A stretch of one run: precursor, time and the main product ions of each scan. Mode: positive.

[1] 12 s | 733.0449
131.001 / 22
149.013 / 29
377.016 / 29
622.030 / 100
623.040 / 13
644.010 / 81

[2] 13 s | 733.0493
131.001 / 38
149.014 / 11
167.022 / 8
377.013 / 32
602.021 / 13
622.028 / 100
623.035 / 14
644.011 / 54

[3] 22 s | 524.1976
119.049 / 5
123.044 / 11
136.075 / 71
137.080 / 9
147.043 / 10
165.054 / 100
166.057 / 11
182.081 / 100
183.083 / 12

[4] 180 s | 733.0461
131.002 / 47
149.012 / 33
377.017 / 22
622.028 / 100
623.028 / 15
641.013 / 12
644.006 / 61
645.014 / 21

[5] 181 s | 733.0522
115.039 / 11
131.001 / 61
149.012 / 17
377.015 / 29
622.027 / 82
644.010 / 100

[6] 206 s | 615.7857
70.068 / 7
85.029 / 5
91.040 / 4
104.053 / 7
129.102 / 5
229.155 / 100
230.160 / 10
267.094 / 6
295.088 / 6
297.110 / 5
325.101 / 6
340.663 / 5
360.196 / 6
492.740 / 46
493.240 / 15
507.745 / 11
508.240 / 5
517.253 / 5
524.237 / 8
540.000 / 5
558.013 / 4
608.270 / 5

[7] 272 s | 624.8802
393.970 / 2
475.992 / 3
477.989 / 5
540.005 / 10
558.016 / 4
622.029 / 100
623.032 / 17

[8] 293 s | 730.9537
70.066 / 9
131.001 / 6
169.133 / 100
170.134 / 10
183.149 / 13
197.128 / 59
198.132 / 5
211.141 / 13
231.170 / 22
310.213 / 20
367.231 / 10
377.017 / 6
441.306 / 11
510.806 / 27
511.304 / 12
559.330 / 19
559.830 / 18
560.331 / 5
601.866 / 5
602.381 / 7
615.871 / 30
616.371 / 25
616.872 / 7
622.035 / 17
672.415 / 19
672.912 / 17
673.417 / 6
730.951 / 41

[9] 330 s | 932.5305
86.096 / 34
136.075 / 95
169.132 / 61
197.129 / 47
211.142 / 33
231.169 / 100
258.107 / 47
292.129 / 50
310.213 / 26
339.204 / 30
410.241 / 29
421.172 / 40
441.307 / 48
470.242 / 32
539.293 / 28
541.280 / 37
603.326 / 26
615.870 / 29
667.849 / 47
668.347 / 47
670.390 / 27
688.346 / 33
730.953 / 38
731.453 / 36
801.431 / 59
802.433 / 29
914.515 / 79
915.523 / 38

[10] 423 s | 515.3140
86.098 / 6
104.107 / 54
105.109 / 2
146.981 / 16
162.947 / 3
180.957 / 4
184.073 / 8
198.967 / 3
212.052 / 3
240.099 / 4
313.273 / 26
314.278 / 3
334.960 / 3
415.224 / 3
449.197 / 3
459.248 / 100
460.252 / 13
475.208 / 2
478.263 / 3
478.328 / 14
479.332 / 5
485.776 / 7
486.277 / 4
515.312 / 7

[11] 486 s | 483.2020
149.022 / 100
150.028 / 14
217.085 / 17
231.100 / 5
297.038 / 12
365.106 / 7
383.107 / 5
483.207 / 6

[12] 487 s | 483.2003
121.029 / 3
149.023 / 100
150.028 / 6
199.076 / 9
217.085 / 14
231.104 / 7
297.034 / 4
383.111 / 5
483.200 / 5

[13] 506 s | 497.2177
83.087 / 6
149.022 / 100
150.027 / 9
184.077 / 5
231.101 / 25
232.102 / 4
297.039 / 10
313.204 / 3

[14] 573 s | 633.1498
223.065 / 6
225.066 / 6
633.152 / 100

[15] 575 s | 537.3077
282.279 / 24
423.309 / 5
537.311 / 100

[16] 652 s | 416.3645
123.079 / 5
150.068 / 20
151.075 / 100
152.080 / 13
177.090 / 4
191.106 / 16
416.362 / 16

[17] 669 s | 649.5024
211.203 / 6
293.209 / 20
295.221 / 8
321.238 / 5
355.284 / 14
399.315 / 6
419.277 / 7
421.287 / 11
537.448 / 5
559.434 / 8
561.450 / 7
647.486 / 78
649.499 / 100

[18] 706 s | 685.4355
158.964 / 2
685.436 / 100

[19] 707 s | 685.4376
90.978 / 1
685.436 / 100

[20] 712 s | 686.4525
670.775 / 9
686.450 / 100

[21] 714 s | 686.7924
671.108 / 10
686.791 / 100

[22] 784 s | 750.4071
693.351 / 2
709.380 / 100
710.384 / 47
711.380 / 44
712.385 / 17
713.380 / 3

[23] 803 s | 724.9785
582.015 / 7
602.022 / 5
681.950 / 11
682.956 / 3
683.949 / 5
701.961 / 100
702.963 / 13
703.960 / 37
704.959 / 4
711.959 / 22
712.962 / 4
713.957 / 8
714.961 / 3
724.979 / 7

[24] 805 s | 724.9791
582.013 / 5
583.016 / 2
602.024 / 6
622.031 / 2
681.951 / 8
683.957 / 6
701.962 / 100
702.964 / 15
703.958 / 41
704.965 / 3
711.958 / 23
712.953 / 3
713.955 / 11
724.976 / 5

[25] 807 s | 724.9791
582.014 / 9
583.020 / 3
602.027 / 6
637.946 / 3
681.953 / 10
683.957 / 6
701.961 / 100
702.961 / 14
703.961 / 36
704.961 / 4
711.955 / 21
712.964 / 4
713.952 / 11
724.975 / 5

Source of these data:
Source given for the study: food metagenome
MS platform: maXis
This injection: setting: solid material, frozen; method: C18 reverse phase UHPLC, ESI positive, Bruker maXis impact HD; extract: ethanol-water (19:1); material: Pie_pumpkin; food category: food_source_complex
Title: GFOP - Food - Beverage - Data set 1
